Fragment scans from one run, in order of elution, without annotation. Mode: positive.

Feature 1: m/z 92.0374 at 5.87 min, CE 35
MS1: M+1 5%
52.0190; 1000 | 65.0268; 233 | 66.0220; 107 |
77.8864; 89

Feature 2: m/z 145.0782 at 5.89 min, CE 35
100.0795; 85 | 100.0855; 54 | 101.0553; 108 |
101.0615; 79 | 101.0829; 17 | 102.0586; 51 |
121.9666; 24 | 130.0535; 54 | 130.0597; 31 |
131.0567; 14 | 145.0786; 1000

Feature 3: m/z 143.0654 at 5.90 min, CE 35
98.0727; 32 | 98.0788; 12 | 99.0487; 26 |
99.0549; 9 | 99.0761; 24 | 100.0520; 41 |
100.0580; 9 | 101.0554; 9 | 128.0468; 21 |
128.0529; 8 | 129.0500; 15 | 143.0657; 1000

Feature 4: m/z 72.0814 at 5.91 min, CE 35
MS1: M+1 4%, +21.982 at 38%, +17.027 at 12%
53.0394; 6 | 55.0550; 207 | 56.0503; 12 |
57.0581; 72 | 72.0815; 1000

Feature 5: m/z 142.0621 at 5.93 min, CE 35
97.0693; 27 | 98.0453; 13 | 98.0727; 32 |
99.0486; 48 | 99.0549; 9 | 100.0520; 21 |
127.0432; 20 | 128.0469; 17 | 142.0623; 1000

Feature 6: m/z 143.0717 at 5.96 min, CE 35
98.0728; 102 | 98.0790; 41 | 99.0487; 78 |
99.0549; 40 | 99.0762; 75 | 100.0520; 163 |
100.0580; 42 | 101.0554; 46 | 128.0467; 64 |
128.0529; 21 | 129.0500; 51 | 143.0718; 1000

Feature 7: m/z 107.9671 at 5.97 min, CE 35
70.9237; 1000 | 74.0630; 863 | 74.0692; 987 |
74.0872; 919 | 97.8906; 967

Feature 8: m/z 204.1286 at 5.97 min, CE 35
59.0612; 104 | 146.0755; 1000

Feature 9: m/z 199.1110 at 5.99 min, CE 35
69.0706; 24 | 74.0972; 80 | 100.0761; 24 |
141.0008; 23 | 154.0534; 1000 | 155.0817; 46 |
199.1081; 44

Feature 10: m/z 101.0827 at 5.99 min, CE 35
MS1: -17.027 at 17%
59.0611; 10 | 101.0827; 1000

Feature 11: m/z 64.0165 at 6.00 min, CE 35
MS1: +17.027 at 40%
64.0189; 1000

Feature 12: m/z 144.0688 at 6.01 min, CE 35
99.0761; 38 | 99.0823; 29 | 100.0520; 45 |
100.0582; 37 | 100.0795; 22 | 100.0857; 6 |
101.0553; 49 | 101.0614; 18 | 102.0586; 7 |
129.0501; 28 | 129.0564; 15 | 130.0534; 15 |
144.0690; 1000

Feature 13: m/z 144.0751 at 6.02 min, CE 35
99.0762; 60 | 99.0824; 44 | 100.0520; 56 |
100.0582; 48 | 100.0794; 29 | 100.0857; 13 |
101.0554; 67 | 101.0615; 32 | 102.0587; 8 |
121.9664; 8 | 129.0501; 43 | 129.0563; 24 |
130.0535; 20 | 130.0598; 10 | 144.0752; 1000

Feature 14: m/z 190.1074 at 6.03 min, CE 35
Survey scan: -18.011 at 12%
70.0658; 25 | 98.0605; 375 | 116.0709; 1000 |
131.0567; 26 | 146.0755; 21 | 149.0234; 47 |
167.0067; 22 | 175.0783; 80 | 190.1091; 162

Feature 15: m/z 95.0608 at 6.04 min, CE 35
53.9983; 99 | 54.0294; 45 | 54.0346; 267 |
55.8903; 46 | 55.9515; 50 | 67.0550; 85 |
73.8743; 55 | 73.9562; 58 | 76.9426; 51 |
95.0608; 1000

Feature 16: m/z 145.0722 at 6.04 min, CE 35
83.0450; 5 | 100.0795; 48 | 100.0856; 32 |
101.0553; 57 | 101.0615; 43 | 101.0829; 9 |
102.0586; 27 | 121.9666; 9 | 130.0534; 27 |
130.0597; 21 | 131.0567; 7 | 145.0723; 1000

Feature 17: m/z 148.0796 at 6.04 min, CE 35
101.0828; 48 | 102.0586; 74 | 106.9049; 6 |
130.0291; 7 | 131.0567; 21 | 133.0609; 14 |
148.0798; 1000

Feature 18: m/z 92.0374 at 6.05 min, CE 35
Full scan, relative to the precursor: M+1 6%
52.0190; 1000 | 65.0267; 225 | 66.0220; 136 |
92.0376; 142

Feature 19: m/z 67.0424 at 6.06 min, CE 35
56.3328; 905 | 58.4651; 970 | 61.5378; 1000 |
63.1913; 895

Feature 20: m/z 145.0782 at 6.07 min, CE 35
100.0795; 87 | 100.0856; 53 | 101.0554; 115 |
101.0615; 81 | 101.0828; 14 | 102.0587; 51 |
121.9666; 10 | 130.0534; 48 | 130.0596; 35 |
131.0565; 12 | 145.0786; 1000

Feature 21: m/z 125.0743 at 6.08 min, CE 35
84.0483; 31 | 84.0814; 31 | 97.0767; 31 |
102.0225; 25 | 102.0587; 1000 | 125.0751; 279

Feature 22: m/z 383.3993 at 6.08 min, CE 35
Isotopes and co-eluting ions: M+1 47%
128.9534; 214 | 192.0375; 132 | 193.0993; 113 |
193.1338; 1000 | 196.1699; 253 | 220.9868; 337 |
313.1760; 322 | 346.9050; 131 | 364.8670; 139

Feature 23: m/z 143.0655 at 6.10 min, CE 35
98.0728; 32 | 98.0788; 11 | 99.0486; 24 |
99.0547; 10 | 99.0761; 26 | 99.0825; 6 |
100.0520; 48 | 100.0580; 11 | 101.0554; 12 |
128.0466; 22 | 128.0528; 8 | 129.0499; 13 |
143.0655; 1000

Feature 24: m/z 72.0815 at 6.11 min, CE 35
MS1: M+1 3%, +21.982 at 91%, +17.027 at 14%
55.0551; 191 | 56.0503; 8 | 57.0581; 73 |
72.0815; 1000

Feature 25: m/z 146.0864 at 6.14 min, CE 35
101.0828; 704 | 102.0587; 1000 | 131.0566; 356

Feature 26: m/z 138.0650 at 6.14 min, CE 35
78.0344; 85 | 94.0657; 734 | 96.0449; 1000 |
124.0396; 390

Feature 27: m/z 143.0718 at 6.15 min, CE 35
98.0728; 105 | 98.0788; 45 | 99.0487; 91 |
99.0548; 40 | 99.0761; 93 | 99.0822; 18 |
100.0520; 168 | 100.0580; 39 | 101.0555; 30 |
128.0466; 71 | 128.0528; 22 | 129.0500; 43 |
143.0717; 1000

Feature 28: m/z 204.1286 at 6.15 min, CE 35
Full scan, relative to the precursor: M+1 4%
59.0612; 83 | 146.0755; 1000

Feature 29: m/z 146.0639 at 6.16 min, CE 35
84.0484; 70 | 101.0828; 713 | 102.0587; 1000 |
131.0567; 352

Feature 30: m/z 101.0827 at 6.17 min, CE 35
59.0611; 5 | 101.0827; 1000

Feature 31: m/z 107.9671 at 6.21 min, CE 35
67.0551; 1000 | 76.0514; 671 | 81.9265; 702

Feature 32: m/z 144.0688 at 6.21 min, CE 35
99.0761; 39 | 99.0824; 32 | 100.0521; 37 |
100.0582; 37 | 100.0795; 17 | 100.0856; 8 |
101.0554; 40 | 101.0616; 20 | 102.0587; 6 |
129.0500; 23 | 129.0563; 17 | 130.0532; 11 |
144.0688; 1000

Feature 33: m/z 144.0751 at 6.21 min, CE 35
99.0761; 73 | 99.0823; 51 | 100.0521; 67 |
100.0582; 58 | 100.0794; 30 | 100.0859; 10 |
101.0554; 64 | 101.0615; 28 | 102.0588; 11 |
129.0501; 41 | 129.0564; 32 | 130.0535; 18 |
144.0753; 1000

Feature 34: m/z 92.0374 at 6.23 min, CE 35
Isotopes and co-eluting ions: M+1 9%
52.0190; 1000 | 53.7965; 70 | 54.5290; 58 |
56.4448; 58 | 62.2167; 67 | 65.0268; 175 |
68.6256; 58 | 68.7104; 63 | 70.1791; 65 |
74.5994; 78 | 74.6620; 66 | 74.7684; 63 |
87.8218; 62 | 92.0372; 83

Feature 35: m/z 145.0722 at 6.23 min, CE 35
83.0450; 5 | 100.0795; 52 | 100.0856; 34 |
101.0554; 52 | 101.0615; 50 | 101.0828; 14 |
102.0586; 28 | 121.9664; 8 | 130.0533; 32 |
130.0596; 15 | 131.0567; 5 | 145.0722; 1000

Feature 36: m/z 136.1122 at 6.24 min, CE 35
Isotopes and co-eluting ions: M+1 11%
121.0889; 21 | 136.1122; 1000

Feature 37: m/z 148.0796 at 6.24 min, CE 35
101.0827; 56 | 102.0586; 76 | 130.0290; 9 |
131.0566; 25 | 133.0609; 12 | 148.0797; 1000

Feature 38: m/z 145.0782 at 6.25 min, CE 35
100.0795; 92 | 100.0856; 58 | 101.0554; 97 |
101.0615; 77 | 101.0826; 26 | 102.0586; 46 |
121.9665; 13 | 130.0534; 45 | 130.0597; 39 |
145.0786; 1000

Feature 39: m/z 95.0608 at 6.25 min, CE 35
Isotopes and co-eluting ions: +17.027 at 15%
53.9982; 122 | 54.0347; 218 | 67.0551; 124 |
68.0503; 100 | 72.0287; 90 | 95.0609; 1000

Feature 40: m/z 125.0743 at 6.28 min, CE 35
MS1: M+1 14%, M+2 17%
84.0482; 43 | 84.0814; 32 | 97.0766; 24 |
102.0224; 30 | 102.0587; 1000 | 108.0812; 22 |
125.0704; 62 | 125.0752; 254

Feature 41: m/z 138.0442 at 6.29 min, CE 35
78.0345; 86 | 94.0657; 761 | 96.0449; 1000 |
124.0396; 435

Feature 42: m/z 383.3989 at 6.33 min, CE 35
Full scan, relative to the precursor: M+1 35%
65.0323; 164 | 71.0863; 165 | 73.9174; 154 |
93.0378; 148 | 119.8987; 155 | 128.1146; 188 |
128.9538; 539 | 160.0348; 162 | 163.8452; 161 |
193.1339; 1000 | 213.1967; 234 | 220.9946; 296 |
221.0070; 351 | 301.9975; 168 | 313.1767; 274 |
354.9858; 202

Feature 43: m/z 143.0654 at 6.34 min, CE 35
98.0727; 30 | 98.0788; 12 | 99.0487; 24 |
99.0548; 10 | 99.0761; 22 | 100.0520; 50 |
100.0581; 12 | 101.0554; 10 | 128.0468; 21 |
128.0530; 8 | 129.0500; 13 | 143.0657; 1000

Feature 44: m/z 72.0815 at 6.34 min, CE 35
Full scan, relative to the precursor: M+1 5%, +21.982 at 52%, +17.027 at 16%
55.0551; 184 | 56.0504; 9 | 57.0581; 66 |
72.0815; 1000

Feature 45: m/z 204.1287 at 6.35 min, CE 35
59.0612; 80 | 146.0756; 1000

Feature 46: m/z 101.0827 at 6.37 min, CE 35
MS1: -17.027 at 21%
59.0612; 15 | 74.0972; 9 | 101.0828; 1000

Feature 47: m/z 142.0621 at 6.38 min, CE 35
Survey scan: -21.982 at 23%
97.0694; 21 | 98.0453; 13 | 98.0728; 37 |
99.0487; 38 | 99.0549; 11 | 100.0520; 23 |
127.0433; 13 | 128.0469; 16 | 142.0623; 1000

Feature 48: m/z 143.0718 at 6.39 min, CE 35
98.0727; 113 | 98.0788; 40 | 99.0487; 87 |
99.0548; 37 | 99.0761; 87 | 100.0520; 156 |
100.0578; 34 | 101.0554; 46 | 128.0466; 67 |
128.0527; 21 | 129.0499; 48 | 143.0717; 1000

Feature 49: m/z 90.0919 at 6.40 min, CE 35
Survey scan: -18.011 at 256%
70.0659; 54 | 72.0815; 1000 | 90.0919; 716

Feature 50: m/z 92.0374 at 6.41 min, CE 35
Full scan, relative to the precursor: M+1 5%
52.0190; 1000 | 55.0854; 79 | 65.0268; 162 |
92.0375; 149

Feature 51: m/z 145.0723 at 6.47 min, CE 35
100.0794; 48 | 100.0855; 27 | 101.0554; 57 |
101.0615; 46 | 101.0827; 6 | 102.0586; 25 |
121.9664; 19 | 130.0532; 26 | 130.0595; 20 |
131.0565; 13 | 145.0721; 1000

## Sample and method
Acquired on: Q Exactive
Study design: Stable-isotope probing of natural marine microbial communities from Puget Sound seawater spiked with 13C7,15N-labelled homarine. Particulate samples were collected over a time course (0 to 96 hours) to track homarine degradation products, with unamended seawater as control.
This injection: material: marine particulate matter on filter; time: 12 hours; treatment: 13C7,15N-labelled homarine; dose: 90 nM; latitude and longitude as deposited: 48.15 N, 123.01 W; method: HILIC positive mode DDA; setting: Puget Sound seawater, 8 m depth, summer
Study: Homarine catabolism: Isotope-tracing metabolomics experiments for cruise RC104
